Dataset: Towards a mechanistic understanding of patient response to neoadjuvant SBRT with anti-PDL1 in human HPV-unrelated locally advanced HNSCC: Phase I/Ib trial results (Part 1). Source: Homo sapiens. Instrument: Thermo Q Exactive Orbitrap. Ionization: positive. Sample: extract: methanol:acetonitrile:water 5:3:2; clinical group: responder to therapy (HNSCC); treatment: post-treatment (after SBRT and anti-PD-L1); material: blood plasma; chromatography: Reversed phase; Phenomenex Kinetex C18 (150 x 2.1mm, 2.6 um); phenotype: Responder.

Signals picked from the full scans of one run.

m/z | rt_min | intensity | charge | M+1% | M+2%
595.136 | 1.60 | 4.8e4 | - | - | -
131.070 | 1.60 | 4.2e4 | - | - | -
126.066 | 1.60 | 4.1e4 | - | - | -
87.056 | 1.60 | 3.8e4 | - | - | -
73.029 | 1.60 | 3.5e4 | - | - | -
120.066 | 1.60 | 3.5e4 | - | - | -
952.171 | 1.60 | 3.0e4 | - | - | -
280.176 | 1.60 | 2.9e4 | - | - | -
216.123 | 1.60 | 2.7e4 | - | - | -
236.090 | 1.61 | 2.6e5 | - | - | -
191.103 | 1.61 | 2.5e5 | - | - | -
814.179 | 1.61 | 1.8e5 | - | - | -
219.123 | 1.61 | 1.6e5 | - | - | -
872.184 | 1.61 | 1.5e5 | 1 | 49 | -
337.062 | 1.61 | 1.5e5 | - | - | -
225.060 | 1.61 | 1.2e5 | - | - | -
581.098 | 1.61 | 1.2e5 | - | - | -
355.025 | 1.61 | 9.9e4 | - | - | -
354.040 | 1.61 | 9.6e4 | - | - | -
363.035 | 1.61 | 9.5e4 | - | - | -
174.012 | 1.61 | 9.0e4 | - | - | -
756.173 | 1.61 | 8.9e4 | - | - | -
660.081 | 1.61 | 7.0e4 | - | - | -
249.108 | 1.61 | 6.4e4 | - | - | -
350.015 | 1.61 | 5.8e4 | - | - | -
132.085 | 1.61 | 5.6e4 | - | - | -
130.123 | 1.61 | 5.0e4 | - | - | -
224.128 | 1.61 | 4.9e4 | - | - | -
65.425 | 1.61 | 4.7e4 | - | - | -
507.124 | 1.61 | 4.3e4 | - | - | -
174.112 | 1.61 | 4.3e4 | - | - | -
156.077 | 1.61 | 4.2e4 | - | - | -
215.016 | 1.61 | 4.0e4 | - | - | -
357.066 | 1.61 | 3.8e4 | - | - | -
624.138 | 1.61 | 3.8e4 | - | - | -
121.101 | 1.61 | 3.4e4 | - | - | -
173.514 | 1.61 | 3.1e4 | - | - | -
71.050 | 1.61 | 2.9e4 | - | - | -
184.097 | 1.61 | 2.9e4 | - | - | -
213.185 | 1.61 | 6.0e4 | - | - | -
237.123 | 1.61 | 5.3e4 | - | - | -
147.113 | 1.61 | 4.2e4 | - | - | -
107.071 | 1.61 | 4.1e4 | - | - | -
178.414 | 1.61 | 3.7e4 | - | - | -
140.011 | 1.61 | 3.4e4 | - | - | -
175.012 | 1.62 | 4.1e4 | - | - | -
349.018 | 1.62 | 2.6e5 | - | - | -
233.087 | 1.62 | 5.9e4 | - | - | -
299.257 | 1.62 | 4.7e4 | - | - | -
209.154 | 1.62 | 3.4e4 | - | - | -
213.149 | 1.62 | 2.7e4 | - | - | -
527.183 | 1.63 | 2.5e5 | 1 | 27 | -
147.065 | 1.63 | 4.9e4 | - | - | -
175.533 | 1.63 | 4.6e4 | - | - | -
684.202 | 1.63 | 4.2e4 | - | - | -
351.012 | 1.63 | 1.1e5 | - | - | -
931.191 | 1.63 | 1.0e5 | - | - | -
354.012 | 1.63 | 6.8e4 | - | - | -
955.198 | 1.64 | 6.3e4 | - | - | -
333.051 | 1.64 | 5.9e4 | - | - | -
921.193 | 1.64 | 5.5e4 | - | - | -
99.092 | 1.64 | 5.3e4 | - | - | -
89.507 | 1.64 | 4.0e4 | - | - | -
266.139 | 1.64 | 2.5e4 | - | - | -
121.040 | 1.64 | 5.7e4 | - | - | -
151.112 | 1.64 | 5.4e4 | - | - | -
138.091 | 1.65 | 2.8e5 | - | - | -
129.046 | 1.65 | 2.3e5 | - | - | -
519.138 | 1.65 | 2.3e5 | 1 | 46 | -
224.063 | 1.65 | 1.5e5 | - | - | -
135.080 | 1.65 | 1.5e5 | - | - | -
152.107 | 1.65 | 8.6e4 | - | - | -
170.117 | 1.65 | 7.5e4 | - | - | -
114.063 | 1.65 | 7.2e4 | - | - | -
97.029 | 1.65 | 6.7e4 | - | - | -
819.271 | 1.65 | 5.2e4 | - | - | -
162.091 | 1.65 | 4.6e4 | - | - | -
221.117 | 1.65 | 4.2e4 | - | - | -
166.050 | 1.65 | 3.9e4 | - | - | -
97.065 | 1.65 | 3.9e4 | - | - | -
101.035 | 1.65 | 3.3e4 | - | - | -
167.055 | 1.66 | 2.7e5 | - | - | -
101.060 | 1.66 | 1.6e5 | - | - | -
464.131 | 1.66 | 1.5e5 | - | - | -
95.061 | 1.66 | 1.4e5 | - | - | -
607.171 | 1.66 | 1.2e5 | - | - | -
299.061 | 1.66 | 1.2e5 | - | - | -
125.060 | 1.66 | 8.7e4 | - | - | -
536.164 | 1.66 | 6.3e4 | - | - | -
165.091 | 1.66 | 5.2e4 | - | - | -
538.147 | 1.66 | 5.0e4 | - | - | -
137.107 | 1.66 | 4.2e4 | - | - | -
179.107 | 1.66 | 3.3e4 | - | - | -
930.190 | 1.66 | 2.8e5 | - | - | -
149.045 | 1.66 | 1.3e5 | - | - | -
87.045 | 1.66 | 1.0e5 | - | - | -
166.123 | 1.66 | 7.9e4 | - | - | -
150.091 | 1.66 | 7.5e4 | - | - | -
144.138 | 1.66 | 5.9e4 | - | - | -
594.158 | 1.66 | 4.5e4 | - | - | -
